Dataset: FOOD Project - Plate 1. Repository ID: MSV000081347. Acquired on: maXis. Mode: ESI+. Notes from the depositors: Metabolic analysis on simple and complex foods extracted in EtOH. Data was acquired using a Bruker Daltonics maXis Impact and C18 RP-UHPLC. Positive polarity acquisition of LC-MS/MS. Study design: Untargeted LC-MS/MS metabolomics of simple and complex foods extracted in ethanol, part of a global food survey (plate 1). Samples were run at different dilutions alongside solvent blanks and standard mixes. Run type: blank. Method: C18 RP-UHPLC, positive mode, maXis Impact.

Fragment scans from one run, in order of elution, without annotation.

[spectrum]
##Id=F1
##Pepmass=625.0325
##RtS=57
质荷比 | 相对强度 [%]
:--- | :---
393.9703 | 2
413.9753 | 1
415.9720 | 1
455.9870 | 2
475.9931 | 2
477.9897 | 4
540.0056 | 11
541.0083 | 1
558.0163 | 4
622.0290 | 100
623.0318 | 18

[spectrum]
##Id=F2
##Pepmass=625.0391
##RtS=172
质荷比 | 相对强度 [%]
:--- | :---
331.9536 | 1
393.9697 | 2
413.9777 | 1
415.9723 | 1
455.9877 | 2
475.9927 | 2
477.9894 | 4
540.0057 | 10
541.0073 | 1
558.0165 | 3
622.0291 | 100
623.0320 | 18

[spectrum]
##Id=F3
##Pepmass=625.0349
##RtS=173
质荷比 | 相对强度 [%]
:--- | :---
331.9535 | 1
393.9703 | 2
413.9755 | 1
415.9729 | 1
455.9869 | 2
475.9938 | 2
477.9886 | 4
540.0061 | 10
541.0090 | 1
558.0163 | 4
622.0294 | 100
623.0323 | 17

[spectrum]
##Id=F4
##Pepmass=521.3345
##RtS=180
质荷比 | 相对强度 [%]
:--- | :---
102.0911 | 25
103.0936 | 1
123.1157 | 3
128.1071 | 2
184.1687 | 3
302.1973 | 14
303.1951 | 2
424.3057 | 1
485.2570 | 1
485.3588 | 100
486.3618 | 28
487.3652 | 5

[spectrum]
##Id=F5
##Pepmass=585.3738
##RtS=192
质荷比 | 相对强度 [%]
:--- | :---
102.0909 | 34
123.1156 | 10
128.1083 | 4
145.0475 | 4
184.1696 | 6
202.1077 | 44
203.1116 | 5
228.1261 | 4
284.1880 | 9
302.1956 | 10
324.2197 | 4
385.2666 | 9
402.2118 | 8
467.3501 | 5
475.9914 | 6
558.0186 | 26
559.0226 | 5
585.3735 | 100

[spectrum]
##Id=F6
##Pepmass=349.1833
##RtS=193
质荷比 | 相对强度 [%]
:--- | :---
297.4935 | 3
347.1304 | 14
349.1834 | 100

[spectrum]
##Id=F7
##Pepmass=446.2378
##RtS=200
质荷比 | 相对强度 [%]
:--- | :---
81.0701 | 5
84.0808 | 4
102.0907 | 100
103.0370 | 3
103.0924 | 6
123.1156 | 32
124.1199 | 5
128.1071 | 7
145.0496 | 24
184.1689 | 6
287.0553 | 10
446.2422 | 53

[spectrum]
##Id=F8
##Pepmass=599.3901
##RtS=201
质荷比 | 相对强度 [%]
:--- | :---
84.0826 | 4
102.0903 | 45
103.0955 | 4
123.1159 | 13
128.1079 | 5
184.1702 | 4
202.1073 | 10
216.1225 | 25
217.1284 | 3
298.2020 | 16
299.2072 | 3
302.2011 | 4
324.2200 | 6
385.2701 | 23
386.2748 | 11
416.2280 | 9
467.3519 | 4
599.3894 | 100

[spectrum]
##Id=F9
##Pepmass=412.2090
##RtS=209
质荷比 | 相对强度 [%]
:--- | :---
86.0981 | 7
104.1059 | 16
105.1087 | 6
109.0986 | 6
124.9982 | 8
184.0732 | 100
185.0734 | 6
229.1463 | 5
275.9737 | 5
412.2104 | 16

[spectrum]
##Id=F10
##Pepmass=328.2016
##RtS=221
质荷比 | 相对强度 [%]
:--- | :---
81.0710 | 9
84.0797 | 6
99.0440 | 10
101.0229 | 5
102.0925 | 11
123.1161 | 36
143.0938 | 16
145.0486 | 45
146.0533 | 5
159.0647 | 14
202.1071 | 100
203.1141 | 7
216.1230 | 30
217.1237 | 4
227.1404 | 5
228.1222 | 9
243.1508 | 5
245.1529 | 7

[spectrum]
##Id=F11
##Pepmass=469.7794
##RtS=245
质荷比 | 相对强度 [%]
:--- | :---
89.0584 | 83
102.0911 | 100
123.1175 | 34
133.0856 | 68
177.1095 | 34

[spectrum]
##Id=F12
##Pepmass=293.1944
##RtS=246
质荷比 | 相对强度 [%]
:--- | :---
72.0806 | 26
156.1378 | 5
157.0555 | 4
171.0684 | 4
175.0656 | 8
189.0804 | 8
193.0744 | 6
193.1235 | 6
194.0844 | 8
202.1282 | 8
207.0904 | 9
212.0953 | 34
230.1061 | 100
231.1089 | 9
239.1056 | 5
248.1169 | 90
249.1202 | 8
257.1170 | 14
